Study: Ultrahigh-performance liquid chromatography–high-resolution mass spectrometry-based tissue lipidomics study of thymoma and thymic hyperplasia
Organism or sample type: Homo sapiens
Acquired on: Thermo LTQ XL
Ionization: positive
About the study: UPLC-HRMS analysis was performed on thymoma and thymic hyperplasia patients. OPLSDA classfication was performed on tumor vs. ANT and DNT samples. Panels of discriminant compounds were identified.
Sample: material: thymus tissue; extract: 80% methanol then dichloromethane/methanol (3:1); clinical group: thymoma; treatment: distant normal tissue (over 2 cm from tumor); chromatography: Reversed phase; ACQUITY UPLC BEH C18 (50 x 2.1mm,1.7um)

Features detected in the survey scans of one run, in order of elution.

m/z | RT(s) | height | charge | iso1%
187.126 | 985 | 6.1e3 | - | -
893.796 | 985 | 4.7e3 | - | -
304.299 | 985 | 4.0e3 | - | -
102.869 | 986 | 6.5e4 | - | -
901.722 | 986 | 3.0e4 | 1 | 64
1096.377 | 986 | 2.3e4 | 1 | 72
897.808 | 986 | 1.7e4 | - | -
917.695 | 986 | 1.4e4 | 1 | 62
102.980 | 986 | 1.3e4 | - | -
953.832 | 986 | 1.0e4 | - | -
847.735 | 986 | 8.6e3 | - | -
897.860 | 986 | 6.8e3 | - | -
938.814 | 986 | 6.1e3 | 1 | 40
224.195 | 986 | 6.0e3 | - | -
914.776 | 986 | 5.8e3 | - | -
898.700 | 986 | 5.3e3 | - | -
965.640 | 986 | 4.4e3 | - | -
981.863 | 986 | 4.4e3 | - | -
754.690 | 987 | 4.0e4 | 1 | 44
875.707 | 987 | 3.0e4 | 1 | 50
908.767 | 987 | 5.5e3 | - | -
217.691 | 987 | 4.1e3 | - | -
898.818 | 988 | 1.8e4 | 1 | 25
898.740 | 988 | 1.4e4 | 1 | 43
891.680 | 988 | 1.3e4 | 1 | 49
121.124 | 988 | 9.0e3 | - | -
198.688 | 988 | 7.7e3 | - | -
102.421 | 988 | 6.6e3 | - | -
100.089 | 988 | 5.5e3 | - | -
884.751 | 988 | 4.7e3 | - | -
973.800 | 988 | 3.7e3 | - | -
974.814 | 989 | 3.4e4 | 1 | 71
873.797 | 989 | 7.8e3 | - | -
925.716 | 989 | 4.4e3 | - | -
849.836 | 990 | 1.0e4 | 1 | 47
912.778 | 990 | 4.5e3 | - | -
787.666 | 990 | 4.2e3 | - | -
804.778 | 991 | 1.4e4 | 1 | 54
102.130 | 991 | 3.7e3 | - | -
778.762 | 992 | 4.1e3 | - | -
